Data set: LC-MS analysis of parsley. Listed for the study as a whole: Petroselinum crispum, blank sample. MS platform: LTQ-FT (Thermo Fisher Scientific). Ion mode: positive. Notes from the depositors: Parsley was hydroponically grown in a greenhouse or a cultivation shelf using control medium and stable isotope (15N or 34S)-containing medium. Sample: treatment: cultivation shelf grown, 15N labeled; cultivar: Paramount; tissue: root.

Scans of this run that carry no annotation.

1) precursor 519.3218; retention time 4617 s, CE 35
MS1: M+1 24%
#1 185.073|449
#2 186.102|40
#3 258.987|16
#4 272.157|22
#5 327.293|15
#6 379.018|12
#7 390.417|14
#8 439.042|13
#9 454.714|20
#10 473.969|17
#11 476.183|16
#12 501.348|711
#13 502.456|1000
#14 511.117|24

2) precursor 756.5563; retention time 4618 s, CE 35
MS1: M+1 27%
#1 221.218|201
#2 344.986|311
#3 471.458|236
#4 478.299|236
#5 496.540|273
#6 503.035|255
#7 576.450|293
#8 595.784|237
#9 608.314|204
#10 626.306|292
#11 649.233|186
#12 689.256|256
#13 724.487|771
#14 738.630|1000

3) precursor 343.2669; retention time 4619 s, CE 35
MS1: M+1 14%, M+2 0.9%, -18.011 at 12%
#1 247.286|14
#2 282.269|22
#3 283.231|11
#4 307.313|29
#5 314.316|14
#6 325.292|1000

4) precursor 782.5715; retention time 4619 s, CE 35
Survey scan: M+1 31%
#1 299.168|389
#2 430.280|710
#3 502.503|648
#4 588.134|517
#5 648.335|389
#6 652.731|517
#7 661.828|1000
#8 693.962|357
#9 707.059|871
#10 730.751|422
#11 746.777|388
#12 750.932|429
#13 763.788|999
#14 764.898|646

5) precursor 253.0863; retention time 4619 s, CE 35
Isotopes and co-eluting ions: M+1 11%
#1 128.973|130
#2 151.013|1000
#3 174.981|45
#4 176.992|84
#5 185.150|38
#6 194.909|36
#7 197.214|73
#8 217.260|57
#9 225.123|191
#10 231.986|283
#11 235.087|308
#12 238.155|171
#13 239.065|45
#14 240.802|164

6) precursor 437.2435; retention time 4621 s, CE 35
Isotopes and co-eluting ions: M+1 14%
#1 359.302|14
#2 377.402|10
#3 405.286|1000
#4 418.506|18
#5 419.281|88

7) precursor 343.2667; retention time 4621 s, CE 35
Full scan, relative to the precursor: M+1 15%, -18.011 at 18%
#1 247.135|17
#2 281.321|13
#3 282.267|29
#4 283.241|22
#5 307.310|37
#6 325.305|1000

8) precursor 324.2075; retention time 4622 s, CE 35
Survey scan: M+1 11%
#1 212.117|33
#2 264.254|10
#3 268.200|1000

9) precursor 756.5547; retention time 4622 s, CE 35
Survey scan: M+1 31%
#1 247.232|174
#2 406.667|163
#3 515.130|185
#4 599.163|174
#5 643.339|162
#6 658.956|162
#7 675.326|221
#8 685.367|174
#9 692.482|187
#10 693.209|173
#11 725.794|196
#12 734.320|362
#13 739.457|1000
#14 740.542|289

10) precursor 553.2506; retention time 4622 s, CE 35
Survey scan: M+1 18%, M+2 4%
#1 181.014|13
#2 277.015|21
#3 295.288|16
#4 311.229|12
#5 373.213|55
#6 404.655|149
#7 405.285|1000
#8 423.253|128
#9 476.764|27
#10 477.434|65
#11 515.444|11
#12 534.336|26
#13 535.350|104
#14 543.572|27

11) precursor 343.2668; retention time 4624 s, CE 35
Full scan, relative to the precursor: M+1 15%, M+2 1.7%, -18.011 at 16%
#1 247.195|12
#2 282.214|22
#3 283.323|22
#4 307.366|27
#5 314.389|19
#6 325.302|1000

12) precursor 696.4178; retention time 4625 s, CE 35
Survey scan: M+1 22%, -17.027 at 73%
#1 245.161|127
#2 337.327|232
#3 355.239|263
#4 497.398|116
#5 516.549|155
#6 563.400|116
#7 598.652|240
#8 619.032|162
#9 634.523|156
#10 661.406|139
#11 664.274|401
#12 676.756|159
#13 678.372|1000
#14 679.322|339

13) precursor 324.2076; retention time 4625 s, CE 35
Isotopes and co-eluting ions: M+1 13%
#1 212.050|28
#2 264.268|15
#3 268.134|1000

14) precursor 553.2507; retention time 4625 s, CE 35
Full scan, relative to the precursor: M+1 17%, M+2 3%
#1 180.966|11
#2 373.342|35
#3 403.724|12
#4 405.273|1000
#5 423.135|106
#6 477.353|109
#7 479.386|11
#8 487.763|18
#9 534.389|12
#10 535.276|78
#11 543.681|12
#12 544.395|13

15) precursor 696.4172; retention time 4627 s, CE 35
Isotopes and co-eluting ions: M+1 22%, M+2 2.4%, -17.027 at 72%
#1 245.186|265
#2 263.322|259
#3 355.193|544
#4 499.222|344
#5 516.344|209
#6 541.422|228
#7 555.327|137
#8 597.564|241
#9 598.479|249
#10 601.529|176
#11 608.158|169
#12 657.844|243
#13 677.499|728
#14 678.612|1000

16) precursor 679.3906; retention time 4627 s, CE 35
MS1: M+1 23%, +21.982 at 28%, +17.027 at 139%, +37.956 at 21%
#1 313.093|190
#2 488.387|176
#3 500.955|375
#4 510.534|413
#5 512.468|188
#6 554.452|188
#7 556.426|354
#8 567.733|238
#9 605.287|264
#10 614.398|325
#11 631.793|375
#12 661.197|1000
#13 661.970|348
#14 669.735|338

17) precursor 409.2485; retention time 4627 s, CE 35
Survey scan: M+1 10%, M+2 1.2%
#1 265.259|29
#2 297.197|33
#3 349.233|137
#4 362.198|16
#5 363.362|630
#6 376.423|11
#7 377.348|60
#8 381.233|1000
#9 390.464|90
#10 391.317|214
#11 400.223|12

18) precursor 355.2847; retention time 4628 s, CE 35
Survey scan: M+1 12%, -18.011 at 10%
#1 225.260|23
#2 243.210|25
#3 245.199|186
#4 247.248|27
#5 263.169|335
#6 265.197|72
#7 281.294|52
#8 309.235|38
#9 313.163|212
#10 313.980|509
#11 319.351|31
#12 331.011|119
#13 332.235|92
#14 337.285|1000

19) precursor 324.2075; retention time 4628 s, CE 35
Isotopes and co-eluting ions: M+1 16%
#1 212.101|35
#2 264.233|40
#3 268.111|1000
#4 306.200|12

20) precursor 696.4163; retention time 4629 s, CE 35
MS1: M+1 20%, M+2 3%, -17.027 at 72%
#1 337.399|843
#2 355.154|1000
#3 412.029|125
#4 445.245|228
#5 510.943|204
#6 516.734|698
#7 566.365|136
#8 591.534|113
#9 597.465|318
#10 636.899|360
#11 670.297|214
#12 674.415|137
#13 678.242|799
#14 678.896|828

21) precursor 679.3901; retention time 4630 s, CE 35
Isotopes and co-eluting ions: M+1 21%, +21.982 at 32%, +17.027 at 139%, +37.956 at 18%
#1 255.078|228
#2 270.929|535
#3 473.307|1000
#4 531.318|228
#5 549.611|228
#6 589.634|228
#7 603.523|254
#8 607.451|242
#9 641.430|313
#10 643.502|415
#11 656.472|268
#12 661.356|962
#13 669.994|228
#14 670.658|295

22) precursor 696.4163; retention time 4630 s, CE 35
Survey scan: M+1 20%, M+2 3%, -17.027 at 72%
#1 355.193|561
#2 475.402|124
#3 493.483|235
#4 549.584|132
#5 565.341|207
#6 567.418|207
#7 599.774|1000
#8 616.779|281
#9 638.486|160
#10 661.266|122
#11 677.960|290
#12 678.829|141
#13 679.550|402
#14 688.120|244

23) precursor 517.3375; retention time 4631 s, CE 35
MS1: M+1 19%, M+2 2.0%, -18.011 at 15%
#1 271.150|233
#2 295.308|135
#3 355.308|245
#4 359.265|672
#5 367.143|208
#6 373.136|135
#7 375.748|184
#8 445.178|160
#9 465.833|225
#10 471.442|172
#11 479.923|237
#12 495.942|233
#13 499.146|1000
#14 508.837|283

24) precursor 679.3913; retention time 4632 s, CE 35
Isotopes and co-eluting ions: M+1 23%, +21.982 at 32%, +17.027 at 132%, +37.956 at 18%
#1 237.292|125
#2 301.266|134
#3 471.502|199
#4 473.317|678
#5 480.760|158
#6 505.416|175
#7 549.089|456
#8 575.312|174
#9 588.195|276
#10 591.158|117
#11 603.458|193
#12 630.411|117
#13 661.380|1000
#14 662.173|249

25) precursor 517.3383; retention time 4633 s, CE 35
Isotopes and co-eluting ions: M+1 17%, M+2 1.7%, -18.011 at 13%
#1 295.296|61
#2 323.109|131
#3 353.279|47
#4 355.227|145
#5 359.749|104
#6 370.002|109
#7 373.177|150
#8 380.773|47
#9 435.753|108
#10 485.382|56
#11 490.322|131
#12 499.188|1000
#13 502.597|56
#14 506.968|47

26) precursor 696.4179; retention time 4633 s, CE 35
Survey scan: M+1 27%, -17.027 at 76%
#1 355.112|863
#2 499.436|226
#3 517.956|174
#4 532.704|182
#5 538.640|184
#6 599.629|750
#7 608.642|173
#8 653.129|182
#9 656.659|158
#10 659.737|320
#11 661.475|234
#12 678.361|260
#13 679.454|1000
#14 680.938|156

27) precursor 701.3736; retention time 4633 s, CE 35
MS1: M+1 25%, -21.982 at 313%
#1 539.467|1000
#2 540.535|164
#3 553.449|53
#4 571.264|15
#5 683.335|37

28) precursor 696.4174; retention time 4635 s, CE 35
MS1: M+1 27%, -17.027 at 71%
#1 355.249|227
#2 389.343|88
#3 451.985|88
#4 516.806|181
#5 546.546|157
#6 559.572|88
#7 599.611|1000
#8 643.330|93
#9 656.125|227
#10 658.333|95
#11 661.323|111
#12 678.641|530
#13 679.525|883
#14 680.398|94

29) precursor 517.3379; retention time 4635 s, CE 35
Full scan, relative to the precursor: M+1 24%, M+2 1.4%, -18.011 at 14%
#1 205.100|130
#2 281.312|172
#3 288.759|140
#4 354.038|209
#5 359.791|269
#6 430.261|140
#7 445.395|130
#8 457.069|133
#9 459.318|330
#10 459.939|139
#11 475.921|261
#12 481.187|161
#13 486.395|170
#14 499.333|1000

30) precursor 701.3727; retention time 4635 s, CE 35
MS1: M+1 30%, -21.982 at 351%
#1 347.214|18
#2 539.425|1000
#3 540.464|104
#4 552.502|12
#5 553.323|55
#6 571.507|25
#7 683.240|60

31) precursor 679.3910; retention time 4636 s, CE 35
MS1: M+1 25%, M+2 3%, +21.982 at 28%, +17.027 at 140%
#1 263.333|195
#2 341.421|161
#3 559.581|287
#4 564.323|176
#5 577.097|241
#6 596.561|180
#7 636.930|208
#8 643.787|255
#9 644.843|240
#10 650.499|224
#11 651.344|224
#12 652.373|288
#13 662.181|1000
#14 670.591|463

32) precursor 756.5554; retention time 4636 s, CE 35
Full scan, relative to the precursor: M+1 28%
#1 497.270|496
#2 517.186|241
#3 542.162|411
#4 595.177|326
#5 598.034|530
#6 609.616|240
#7 653.474|361
#8 654.454|452
#9 689.426|258
#10 710.945|410
#11 720.115|326
#12 738.637|548
#13 739.366|1000
#14 739.987|586

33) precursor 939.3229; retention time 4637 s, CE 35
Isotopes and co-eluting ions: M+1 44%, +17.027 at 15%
#1 575.272|813
#2 766.490|645
#3 773.411|566
#4 791.958|749
#5 801.734|688
#6 809.333|708
#7 815.294|808
#8 819.485|1000
#9 835.784|626
#10 871.872|811
#11 902.492|935
#12 906.882|884
#13 921.612|626
#14 925.323|812

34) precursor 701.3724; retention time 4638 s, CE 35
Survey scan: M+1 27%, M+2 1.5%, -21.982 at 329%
#1 347.310|23
#2 467.113|21
#3 539.429|1000
#4 540.458|114
#5 553.298|152
#6 571.435|31
#7 625.695|12
#8 682.180|12
#9 683.338|138
#10 684.594|16

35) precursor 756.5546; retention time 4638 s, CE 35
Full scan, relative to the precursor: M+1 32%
#1 464.364|164
#2 492.381|234
#3 496.560|339
#4 500.125|222
#5 562.673|176
#6 621.026|164
#7 652.232|227
#8 679.714|210
#9 693.008|234
#10 708.930|176
#11 712.761|216
#12 724.854|390
#13 732.935|367
#14 739.354|1000

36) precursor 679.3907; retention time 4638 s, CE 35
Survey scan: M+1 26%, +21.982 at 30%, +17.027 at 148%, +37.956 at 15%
#1 383.337|267
#2 452.282|555
#3 548.568|271
#4 590.409|792
#5 592.579|267
#6 604.621|585
#7 618.434|345
#8 627.348|503
#9 635.352|690
#10 644.130|398
#11 653.583|358
#12 661.763|598
#13 662.507|1000
#14 664.226|293

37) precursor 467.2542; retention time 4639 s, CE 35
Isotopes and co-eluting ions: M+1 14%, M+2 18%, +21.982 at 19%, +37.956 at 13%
#1 180.897|96
#2 259.137|85
#3 352.338|57
#4 360.408|89
#5 393.378|227
#6 394.192|68
#7 402.207|55
#8 407.349|146
#9 423.396|133
#10 429.363|216
#11 435.055|62
#12 449.450|1000
#13 452.809|191
#14 458.330|491

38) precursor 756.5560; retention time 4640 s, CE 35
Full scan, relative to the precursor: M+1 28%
#1 442.247|171
#2 523.629|153
#3 528.691|163
#4 564.802|154
#5 577.167|187
#6 614.514|249
#7 620.871|145
#8 646.325|122
#9 652.385|239
#10 654.501|128
#11 706.909|137
#12 711.739|146
#13 738.498|1000
#14 742.309|187

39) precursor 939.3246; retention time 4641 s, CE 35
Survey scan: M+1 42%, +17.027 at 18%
#1 328.698|492
#2 439.342|551
#3 475.742|546
#4 517.583|547
#5 614.616|546
#6 782.372|870
#7 799.934|1000
#8 809.404|492
#9 862.669|386
#10 881.588|386
#11 902.409|654
#12 903.571|385
#13 906.596|601
#14 924.601|923

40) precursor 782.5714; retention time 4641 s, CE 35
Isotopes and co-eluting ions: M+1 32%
#1 345.059|627
#2 393.743|427
#3 433.219|281
#4 501.767|303
#5 502.487|358
#6 605.418|311
#7 606.143|352
#8 663.323|552
#9 686.371|327
#10 696.244|406
#11 718.508|833
#12 729.168|752
#13 764.730|408
#14 765.671|1000

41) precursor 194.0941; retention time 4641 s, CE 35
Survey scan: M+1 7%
#1 115.990|119
#2 130.027|69
#3 131.022|74
#4 131.980|51
#5 132.986|450
#6 134.076|172
#7 143.996|138
#8 146.935|338
#9 161.081|288
#10 162.029|294
#11 162.976|976
#12 164.957|656
#13 177.069|71
#14 178.973|1000

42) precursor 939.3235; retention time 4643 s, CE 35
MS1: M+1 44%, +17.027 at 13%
#1 629.523|502
#2 648.293|681
#3 721.171|592
#4 777.503|367
#5 778.185|322
#6 790.076|469
#7 791.615|322
#8 802.459|411
#9 881.597|998
#10 895.087|1000
#11 904.214|467
#12 919.900|502
#13 921.626|820

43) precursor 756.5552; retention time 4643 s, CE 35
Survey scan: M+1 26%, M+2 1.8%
#1 417.310|223
#2 496.311|153
#3 500.584|223
#4 583.766|149
#5 593.026|118
#6 597.474|170
#7 689.297|138
#8 697.897|159
#9 712.249|319
#10 714.767|171
#11 720.316|138
#12 734.561|138
#13 738.449|1000
#14 746.863|128

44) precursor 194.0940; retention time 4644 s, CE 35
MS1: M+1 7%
#1 115.987|118
#2 130.100|66
#3 131.019|78
#4 132.160|61
#5 133.023|429
#6 134.024|170
#7 144.013|138
#8 146.973|338
#9 161.047|282
#10 162.110|338
#11 163.031|892
#12 164.972|670
#13 177.093|67
#14 178.980|1000

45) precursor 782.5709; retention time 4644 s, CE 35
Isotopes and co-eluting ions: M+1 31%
#1 471.273|483
#2 551.366|483
#3 639.494|742
#4 651.651|712
#5 663.490|528
#6 695.012|483
#7 721.511|557
#8 722.397|446
#9 733.135|742
#10 735.721|556
#11 764.515|979
#12 765.556|667
#13 766.169|453
#14 773.321|1000

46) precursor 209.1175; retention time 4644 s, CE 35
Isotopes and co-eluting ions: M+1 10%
#1 120.992|13
#2 149.009|16
#3 167.967|388
#4 177.034|84
#5 178.119|19
#6 179.052|10
#7 181.105|119
#8 193.159|40
#9 194.031|1000

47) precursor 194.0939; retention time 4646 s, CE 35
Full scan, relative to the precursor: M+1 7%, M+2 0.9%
#1 115.940|105
#2 129.970|78
#3 131.036|86
#4 132.091|60
#5 132.950|433
#6 134.067|175
#7 143.985|166
#8 146.945|327
#9 161.021|294
#10 162.015|311
#11 162.960|994
#12 164.968|728
#13 177.086|65
#14 178.994|1000

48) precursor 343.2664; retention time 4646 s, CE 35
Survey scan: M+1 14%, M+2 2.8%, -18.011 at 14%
#1 247.274|14
#2 282.258|18
#3 283.269|27
#4 307.274|34
#5 325.274|1000

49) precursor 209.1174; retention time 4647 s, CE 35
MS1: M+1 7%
#1 121.043|15
#2 149.064|11
#3 167.967|386
#4 177.016|85
#5 178.162|19
#6 179.131|11
#7 181.028|120
#8 193.182|37
#9 194.021|1000

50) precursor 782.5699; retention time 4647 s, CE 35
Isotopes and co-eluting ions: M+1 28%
#1 428.376|185
#2 430.454|302
#3 457.514|219
#4 466.217|218
#5 471.522|269
#6 626.678|269
#7 662.236|219
#8 689.721|202
#9 722.013|370
#10 728.544|185
#11 737.656|185
#12 744.513|171
#13 758.656|368
#14 764.235|1000

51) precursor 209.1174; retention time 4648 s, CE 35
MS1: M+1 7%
#1 120.990|13
#2 149.106|14
#3 168.000|400
#4 177.017|88
#5 178.050|21
#6 179.124|12
#7 181.068|121
#8 194.027|1000

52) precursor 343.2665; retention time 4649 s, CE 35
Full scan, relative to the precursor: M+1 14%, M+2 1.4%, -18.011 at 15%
#1 283.173|11
#2 307.243|34
#3 325.274|1000

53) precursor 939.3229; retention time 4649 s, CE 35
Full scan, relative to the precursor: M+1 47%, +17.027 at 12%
#1 329.112|179
#2 661.474|357
#3 701.203|291
#4 764.313|131
#5 777.564|147
#6 801.873|131
#7 809.729|227
#8 863.408|280
#9 870.933|323
#10 907.502|340
#11 921.427|713
#12 922.202|1000
#13 923.951|131

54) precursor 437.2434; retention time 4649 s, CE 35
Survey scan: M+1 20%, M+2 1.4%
#1 377.336|15
#2 401.244|12
#3 405.268|1000
#4 418.396|17
#5 419.325|75

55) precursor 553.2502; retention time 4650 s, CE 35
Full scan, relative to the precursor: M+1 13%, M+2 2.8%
#1 373.359|18
#2 403.362|14
#3 405.239|1000
#4 421.803|13
#5 423.212|123
#6 476.666|13
#7 477.436|70
#8 534.447|18
#9 535.362|41

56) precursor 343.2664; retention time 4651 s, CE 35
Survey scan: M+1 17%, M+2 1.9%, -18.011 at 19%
#1 247.216|16
#2 282.297|18
#3 283.305|11
#4 307.346|40
#5 325.296|1000

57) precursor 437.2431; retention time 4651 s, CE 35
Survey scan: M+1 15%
#1 401.461|11
#2 405.232|1000
#3 418.665|20
#4 419.387|59
#5 428.020|12

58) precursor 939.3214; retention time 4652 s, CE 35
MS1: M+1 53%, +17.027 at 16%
#1 485.100|284
#2 569.616|652
#3 612.294|313
#4 644.289|448
#5 673.454|272
#6 761.583|468
#7 791.621|586
#8 809.422|449
#9 810.366|660
#10 818.321|313
#11 872.994|249
#12 895.817|551
#13 921.394|1000
#14 924.415|351

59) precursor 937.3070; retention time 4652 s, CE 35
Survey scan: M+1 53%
#1 391.150|287
#2 552.232|280
#3 569.448|385
#4 692.195|146
#5 791.366|146
#6 799.571|116
#7 806.457|256
#8 807.446|497
#9 817.294|114
#10 876.305|255
#11 881.995|163
#12 892.343|161
#13 901.625|337
#14 919.510|1000

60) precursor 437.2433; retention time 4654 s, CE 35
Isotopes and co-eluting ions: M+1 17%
#1 401.254|11
#2 405.234|1000
#3 418.319|12
#4 419.316|128
